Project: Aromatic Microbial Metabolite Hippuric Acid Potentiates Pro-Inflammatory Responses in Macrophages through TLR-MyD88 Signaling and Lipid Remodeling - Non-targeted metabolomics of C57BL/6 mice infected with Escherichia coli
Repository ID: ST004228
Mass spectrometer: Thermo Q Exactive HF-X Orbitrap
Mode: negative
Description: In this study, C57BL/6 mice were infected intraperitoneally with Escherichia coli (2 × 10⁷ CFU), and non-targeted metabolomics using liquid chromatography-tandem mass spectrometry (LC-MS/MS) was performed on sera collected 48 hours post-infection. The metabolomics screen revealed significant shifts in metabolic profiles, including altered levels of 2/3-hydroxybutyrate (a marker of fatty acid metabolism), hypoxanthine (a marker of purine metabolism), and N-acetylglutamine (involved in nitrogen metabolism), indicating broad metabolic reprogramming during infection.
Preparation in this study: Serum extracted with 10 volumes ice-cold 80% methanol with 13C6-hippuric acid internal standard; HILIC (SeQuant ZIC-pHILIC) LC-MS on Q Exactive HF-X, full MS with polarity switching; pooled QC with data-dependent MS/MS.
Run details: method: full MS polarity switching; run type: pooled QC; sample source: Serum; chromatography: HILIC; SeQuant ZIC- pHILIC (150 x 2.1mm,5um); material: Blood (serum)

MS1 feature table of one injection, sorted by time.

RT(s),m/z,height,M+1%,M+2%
673,195.927,1.6e6,-,-
673,176.917,1.5e6,-,-
673,174.975,4.8e5,-,-
673,294.906,4.6e5,-,-
673,118.942,2.5e5,-,-
673,359.002,2.2e5,-,-
674,97.959,1.4e6,-,-
674,191.014,9.7e5,-,-
674,294.894,6.2e5,-,-
674,344.907,5.3e5,-,-
674,79.957,5.1e5,-,-
674,216.910,5.1e5,-,-
674,470.858,4.6e5,-,-
674,624.853,4.0e5,-,-
674,370.892,4.0e5,-,-
674,191.041,3.1e5,-,-
674,198.919,2.3e5,-,-
674,80.965,2.3e5,-,-
674,174.970,2.3e5,-,-
674,68.232,2.3e5,-,-
674,158.925,2.3e5,-,-
674,392.861,2.2e5,-,-
675,191.015,1.1e6,-,-
675,131.971,6.9e5,-,-
675,194.923,4.5e5,-,-
675,106.928,4.0e5,-,-
675,328.844,2.6e5,-,-
675,107.926,2.5e5,-,-
675,261.150,2.1e5,-,-
676,87.009,1.1e6,-,-
676,96.962,9.5e5,-,-
676,96.963,5.6e5,-,-
676,190.998,4.3e5,-,-
676,89.926,4.2e5,-,-
676,174.938,4.1e5,-,-
676,114.996,3.0e5,-,-
676,132.969,2.9e5,-,-
676,314.881,2.7e5,-,-
676,247.937,2.7e5,-,-
677,219.176,3.9e6,-,-
677,246.940,2.0e6,9,40
677,147.030,6.3e5,-,-
677,235.171,5.9e5,-,-
677,406.841,5.2e5,-,-
677,95.006,5.0e5,-,-
677,231.000,4.5e5,-,-
677,96.953,4.3e5,-,-
677,160.939,3.4e5,-,-
677,394.838,2.2e5,-,-
677,204.945,2.1e5,-,-
679,93.035,3.0e6,-,-
679,94.990,2.7e6,-,-
679,422.904,9.0e5,-,-
679,212.989,7.3e5,13,21
679,129.092,6.1e5,-,-
679,234.940,5.7e5,-,-
679,90.934,4.3e5,-,-
679,424.899,3.9e5,-,-
679,112.012,3.8e5,-,-
679,202.950,3.0e5,-,-
679,217.016,2.9e5,-,-
679,388.954,2.5e5,-,-
679,470.870,2.4e5,-,-
679,174.944,2.3e5,-,-
680,171.139,8.1e5,-,-
680,294.994,3.1e5,-,-
680,174.968,2.3e5,-,-
680,408.836,2.2e5,-,-
681,157.123,2.0e6,-,-
681,366.984,7.9e5,-,-
683,174.953,1.3e6,-,-
685,96.970,2.5e6,-,-
685,174.937,3.7e5,-,-
685,724.818,2.2e5,-,-
686,174.952,1.7e6,-,-
686,156.943,4.4e5,-,-
688,78.959,3.5e6,-,-
688,176.961,2.0e6,-,-
688,154.966,1.1e6,-,-
688,101.024,7.5e5,-,-
688,157.949,3.6e5,-,-
689,174.962,9.4e5,-,-
689,174.938,3.8e5,-,-
689,174.964,3.1e5,-,-
689,174.976,2.4e5,-,-
690,175.024,5.2e5,-,-
691,96.970,2.2e6,-,-
691,80.965,2.2e5,-,-
692,138.020,2.4e6,-,-
692,261.008,4.6e5,-,-
692,205.035,4.2e5,-,-
692,527.889,2.8e5,-,-
692,436.972,2.3e5,-,-
692,790.833,2.2e5,-,-
693,78.959,3.3e6,-,-
693,214.937,2.6e6,-,-
694,176.961,2.0e6,-,-
695,96.970,2.4e6,-,-
697,726.796,2.2e6,-,-
697,702.851,8.1e5,-,-
697,174.939,3.5e5,-,-
697,612.759,3.3e5,21,29
697,156.942,3.2e5,-,-
697,174.970,2.3e5,-,-
697,205.160,2.2e5,-,-
697,902.760,2.1e5,-,-
698,94.990,1.6e6,-,-
699,84.009,4.3e6,-,-
699,174.975,3.5e5,-,-
699,156.950,2.6e5,-,-
700,116.929,1.3e6,-,-
700,231.992,7.0e5,-,-
701,219.176,3.9e6,-,-
701,157.123,1.8e6,-,-
702,143.108,1.7e6,-,-
703,93.035,3.2e6,-,-
703,173.009,1.9e6,6,-
703,200.953,5.4e5,-,-
703,601.198,4.6e5,60,-
703,326.846,4.5e5,36,-
703,147.030,3.4e5,-,-
703,400.462,3.0e5,58,-
703,154.999,2.7e5,-,-
703,343.322,2.7e5,-,-
704,386.034,1.8e6,12,-
704,80.965,2.1e5,-,-
706,343.821,2.4e5,-,-
708,344.320,8.1e5,-,-
708,156.943,2.9e5,-,-
709,232.976,1.4e6,10,5
709,166.054,9.4e5,-,-
709,153.019,4.2e5,-,-
709,448.898,2.2e5,-,-
710,121.030,1.3e6,-,-
710,246.992,1.2e6,11,-
710,174.962,8.1e5,-,-
710,174.964,3.7e5,-,-
711,87.731,2.9e5,-,-
711,350.934,2.1e5,-,-
712,94.990,1.3e6,-,-
713,272.934,2.5e5,-,-
715,91.022,1.6e6,-,-
715,475.801,2.3e5,-,-
715,158.893,2.3e5,-,-
716,157.123,1.6e6,-,-
716,476.800,2.3e5,-,-
716,472.802,2.2e5,-,-
717,174.953,9.7e5,-,-
717,156.895,4.0e5,-,-
717,478.801,3.1e5,-,-
717,164.896,2.8e5,-,-
718,162.894,7.9e5,-,-
718,160.893,5.4e5,-,-
718,159.894,4.1e5,-,-
718,161.894,2.6e5,-,-
719,143.108,1.6e6,-,-
719,163.113,2.4e5,-,-
719,80.965,2.2e5,-,-
720,78.959,2.6e6,-,-
720,534.871,3.9e5,-,-
721,86.975,3.7e6,-,-
721,550.832,8.1e5,9,-
722,219.176,3.6e6,-,-
722,214.937,2.0e6,-,-
722,111.009,8.7e5,-,-
725,115.076,1.1e6,-,-
725,166.994,6.6e5,-,-
725,528.890,2.4e5,-,-
726,93.035,3.2e6,-,-
726,174.975,3.0e5,-,-
727,116.929,1.9e6,-,-
728,143.108,1.6e6,-,-
728,196.939,1.3e6,-,-
728,121.030,1.2e6,-,-
729,138.020,2.1e6,-,-
729,214.937,2.0e6,-,-
729,94.990,1.2e6,-,-
730,219.176,3.5e6,-,-
730,78.959,2.3e6,-,-
730,96.970,1.9e6,-,-
730,724.833,2.4e5,-,-
734,116.929,1.8e6,-,-
734,196.939,1.3e6,-,-
734,350.908,2.3e5,-,-
735,219.176,3.5e6,-,-
735,121.029,1.2e6,-,-
735,89.024,1.0e6,-,-
735,358.907,7.9e5,-,-
735,351.924,7.2e5,-,-
735,170.997,3.5e5,-,-
735,727.798,2.1e5,-,-
736,96.970,1.8e6,-,-
736,357.910,2.2e5,-,-
737,115.076,1.1e6,-,-
739,320.009,7.1e5,14,-
742,327.840,3.5e5,-,-
743,91.022,1.6e6,-,-
743,196.939,1.4e6,-,-
744,94.990,1.0e6,-,-
745,121.030,1.3e6,-,-
